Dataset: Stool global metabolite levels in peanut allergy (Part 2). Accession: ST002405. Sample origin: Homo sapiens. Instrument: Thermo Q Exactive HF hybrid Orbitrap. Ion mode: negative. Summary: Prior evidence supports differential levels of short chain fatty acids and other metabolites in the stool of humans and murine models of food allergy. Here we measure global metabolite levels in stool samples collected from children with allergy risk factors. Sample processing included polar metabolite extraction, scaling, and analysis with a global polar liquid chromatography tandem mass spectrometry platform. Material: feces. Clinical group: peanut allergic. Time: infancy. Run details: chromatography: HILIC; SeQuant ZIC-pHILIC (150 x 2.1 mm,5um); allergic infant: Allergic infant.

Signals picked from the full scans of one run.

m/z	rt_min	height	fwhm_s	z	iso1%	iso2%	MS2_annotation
175.024	7.89	4.1e5	24	-	-	-
161.045	7.91	3.6e6	23	1	3	-
189.088	7.94	3.0e5	13	-	-	-
163.060	7.99	3.8e6	19	1	4	-
221.066	8.01	7.6e5	18	1	8	-
99.044	8.01	4.4e5	11	-	-	-
187.072	8.04	2.8e6	13	1	4	-
137.104	8.04	1.0e6	15	-	-	-
199.097	8.04	9.4e5	13	1	7	-	C10H15O4-
84.008	8.04	6.2e5	35	-	-	-
261.062	8.04	5.4e5	15	1	8	-
171.052	8.04	4.4e5	16	1	5	-
165.076	8.05	3.7e6	15	1	3	1
335.062	8.08	6.3e6	18	1	8	1
193.071	8.08	3.1e6	17	1	4	-
146.045	8.14	4.3e6	14	1	3	-
187.061	8.14	2.4e6	17	1	6	-
125.015	8.14	5.6e5	6	-	-	-
124.965	8.16	5.7e5	6	-	-	-
203.067	8.16	5.3e5	15	1	8	-
181.050	8.19	2.3e7	16	1	8	-
135.044	8.19	1.6e6	14	1	4	-
138.019	8.19	1.3e6	13	1	4	-
225.077	8.19	1.1e6	15	1	9	-
247.063	8.19	5.3e5	12	1	9	-
307.049	8.19	4.8e5	13	1	14	-
329.066	8.19	4.7e5	12	-	-	-
419.087	8.19	4.6e5	17	1	16	-
119.057	8.19	4.0e5	13	-	-	-
119.034	8.22	3.5e7	14	1	3	-
159.077	8.22	2.1e6	16	1	4	-
313.060	8.22	1.3e6	12	1	9	-
293.088	8.22	1.2e6	21	1	10	-
272.972	8.22	4.3e5	15	-	-	-
124.990	8.24	9.7e7	15	1	2	5
148.043	8.24	4.8e6	16	-	-	-
119.010	8.24	4.3e5	11	-	-	-
203.082	8.27	5.6e6	19	1	7	-	Tryptophan, C11H12N2O2 [M-H]-
189.040	8.27	4.7e6	20	1	4	-
315.039	8.27	2.1e6	12	1	7	3
250.990	8.27	1.5e6	9	-	-	-
154.057	8.27	4.6e5	15	-	-	-
124.965	8.30	1.0e6	6	-	-	-
125.990	8.30	3.8e5	15	-	-	-
175.061	8.32	3.5e5	16	1	6	-
125.016	8.34	6.8e5	13	-	-	-
305.055	8.37	4.7e5	10	-	-	-
185.022	8.37	4.1e5	16	-	-	-
217.108	8.39	9.1e5	14	1	10	-
219.051	8.39	5.4e5	16	-	-	-
155.045	8.44	4.3e6	14	1	3	-
346.081	8.44	1.7e6	13	1	8	3
179.056	8.46	1.6e7	16	1	4	1
161.008	8.51	1.6e6	13	1	3	-
371.098	8.51	6.4e5	16	1	14	-
219.081	8.51	5.0e5	14	-	-	-
100.039	8.51	3.1e5	19	-	-	-
121.050	8.53	9.7e6	17	1	2	1
146.045	8.53	2.0e6	15	1	2	-
101.023	8.53	1.2e6	16	1	2	-
253.072	8.53	8.0e5	15	1	10	-
75.008	8.55	1.7e6	13	-	-	-
189.076	8.55	1.4e6	14	1	6	-
261.062	8.55	8.9e5	16	1	8	-
287.077	8.55	5.4e5	15	-	-	-
563.156	8.55	4.9e5	40	1	34	7
283.078	8.55	3.1e5	37	1	11	-
151.025	8.61	8.1e6	16	1	3	-
149.045	8.63	8.2e6	18	1	3	-
147.029	8.63	1.1e6	13	1	3	-
145.061	8.63	7.8e5	14	1	3	-
247.119	8.63	5.0e5	13	1	10	-
129.019	8.63	4.5e5	16	1	4	-
333.096	8.65	4.1e6	14	1	7	-
221.066	8.65	1.8e6	15	1	6	3
188.067	8.67	1.7e6	18	1	4	-
187.097	8.67	8.2e5	12	1	6	-
177.040	8.70	4.9e6	34	-	-	-
131.034	8.72	5.8e5	15	1	4	-
173.056	8.75	9.1e5	13	1	4	-
193.071	8.77	2.8e6	15	1	4	-
323.062	8.77	1.3e6	15	1	7	2
175.024	8.77	7.2e5	11	1	4	-
191.019	8.77	4.2e5	14	1	6	8
274.987	8.79	6.7e5	41	-	-	-
175.072	8.83	8.0e5	13	1	4	-
223.026	8.83	4.1e5	15	-	-	-
305.052	8.86	5.5e5	14	1	9	-
100.985	8.88	8.0e5	86	-	-	-
187.036	8.91	1.4e6	13	1	3	-
290.088	8.91	1.0e6	13	1	7	-
209.066	8.93	4.3e6	14	1	4	1
175.061	8.96	1.9e6	18	-	-	-
163.061	8.98	7.4e6	14	1	4	1
128.071	9.03	1.7e6	14	-	-	-
311.077	9.03	1.2e6	12	1	11	-	C14H15O8-
144.975	9.03	3.7e5	254	-	-	-
233.066	9.05	3.4e5	25	1	10	-
195.087	9.07	3.5e5	18	1	11	-
222.041	9.10	2.1e6	15	1	7	-	C10H8NO5-
116.071	9.12	1.4e7	16	1	3	-
263.077	9.12	1.2e6	30	1	9	-	C10H15O8-
370.135	9.12	5.8e5	26	1	12	-
122.085	9.12	4.6e5	12	-	-	-
161.045	9.12	3.5e5	21	-	-	-
119.034	9.14	1.3e6	13	-	-	-
149.078	9.14	7.8e5	7	1	7	-
149.013	9.14	7.8e5	4	-	-	-
149.045	9.19	9.6e7	16	1	6	1
299.098	9.19	5.4e6	12	1	7	1
105.018	9.19	2.8e6	12	1	1	-
307.084	9.19	1.6e6	12	1	8	-
216.087	9.19	5.3e5	13	1	9	-
244.094	9.19	3.3e5	15	1	6	15
155.001	9.22	4.3e6	13	1	2	3
179.056	9.22	2.6e6	35	-	-	-
88.039	9.22	1.8e6	12	-	-	-
149.077	9.22	9.9e5	8	1	6	-
159.065	9.24	8.5e6	14	1	4	-
219.051	9.24	2.0e6	15	1	4	-
131.045	9.24	1.6e6	12	1	4	-
165.076	9.24	8.0e5	16	1	6	-
311.098	9.24	7.9e5	22	-	-	-
130.087	9.24	5.1e5	43	-	-	-
371.098	9.27	3.5e6	23	1	12	2
149.013	9.27	6.7e5	10	1	5	-
315.093	9.27	4.7e5	11	1	14	-
165.040	9.32	1.5e7	16	1	4	1
323.098	9.34	1.1e6	18	1	10	-
197.045	9.38	4.3e5	18	1	11	-
114.055	9.41	9.4e6	15	1	3	-
171.041	9.41	3.5e5	15	1	6	29
209.066	9.47	1.5e6	13	1	5	-
170.996	9.47	8.4e5	12	1	2	3
323.062	9.47	8.3e5	20	1	11	2
187.108	9.47	7.7e5	14	1	6	-
203.056	9.52	5.2e5	13	1	5	-
269.070	9.52	3.6e5	13	1	12	-
132.030	9.52	3.4e5	10	-	-	-
205.035	9.54	1.5e6	12	1	4	-	C7H9O7-
180.066	9.58	8.5e6	18	1	7	-	Tyrosine, C9H11NO3 [M-H]-
151.060	9.58	2.0e6	15	1	2	-
190.093	9.58	7.0e5	16	-	-	-
221.066	9.63	2.0e6	14	1	5	-
175.061	9.63	1.3e6	14	1	5	-
273.062	9.63	1.0e6	16	1	8	-
356.120	9.63	3.1e5	11	1	14	-
135.029	9.65	1.1e7	14	1	2	-
290.088	9.65	2.5e6	16	1	9	1
207.051	9.65	4.6e5	31	-	-	-
293.088	9.67	2.6e6	16	-	-	-
398.130	9.67	4.5e5	9	1	11	-
313.078	9.67	3.6e5	9	1	12	-
355.088	9.70	8.6e5	9	1	13	-	C12H19O12-
177.040	9.76	3.1e7	14	1	5	1
159.029	9.76	2.2e6	13	1	4	-
132.066	9.76	4.5e5	11	-	-	-
343.088	9.78	6.5e6	10	1	7	2	C11H19O12-
386.130	9.78	1.5e6	15	1	13	-
323.098	9.78	6.9e5	18	1	14	-
351.074	9.78	4.0e5	10	1	14	-
177.082	9.78	3.2e5	10	-	-	-
165.078	9.81	2.6e6	13	-	-	-
147.029	9.81	5.2e5	18	-	-	-
249.023	9.87	3.5e5	16	-	-	-
165.040	9.89	3.2e8	16	1	6	1
331.088	9.89	2.5e7	15	1	8	1	C10H19O12-
339.074	9.89	4.7e6	15	1	10	-
357.104	9.89	1.6e6	16	-	-	-	C12H21O12-
338.078	9.89	9.6e5	15	-	-	-
353.070	9.89	6.2e5	15	-	-	-
187.022	9.89	4.7e5	15	-	-	-
227.041	9.89	4.0e5	15	-	-	-
191.056	9.92	3.0e7	16	1	6	1
245.043	9.92	4.5e5	13	-	-	-
165.079	9.95	3.1e6	8	1	6	-
237.061	9.95	2.1e6	19	1	7	-	C8H13O8-
165.003	9.95	2.0e6	10	1	9	-
281.066	9.95	1.5e6	18	1	11	-	C13H13O7-
305.123	9.95	3.4e5	17	-	-	-
403.109	9.98	1.3e6	21	1	13	-	C13H23O14-
206.103	9.98	7.5e5	16	1	6	-
123.044	10.00	2.5e6	14	1	3	-
165.078	10.03	2.6e6	19	-	-	-
172.061	10.03	1.1e6	12	1	7	-
130.087	10.05	3.1e5	74	-	-	-
138.019	10.13	3.5e6	20	1	4	-
345.104	10.13	2.7e6	15	1	8	2
311.098	10.13	1.6e6	13	1	7	1	C11H19O10-
135.044	10.13	9.8e5	15	1	5	-
353.089	10.13	4.3e5	13	1	11	-
179.055	10.16	2.1e7	17	1	5	1
163.024	10.18	4.5e5	13	-	-	-
202.072	10.22	8.8e6	16	1	6	1
96.969	10.22	5.8e6	13	-	-	-
102.055	10.22	3.0e6	13	1	2	-
98.966	10.22	1.9e6	12	-	-	-
279.072	10.22	4.8e5	40	-	-	-
259.094	10.22	3.9e5	13	1	14	-
235.046	10.25	3.5e5	15	1	9	-
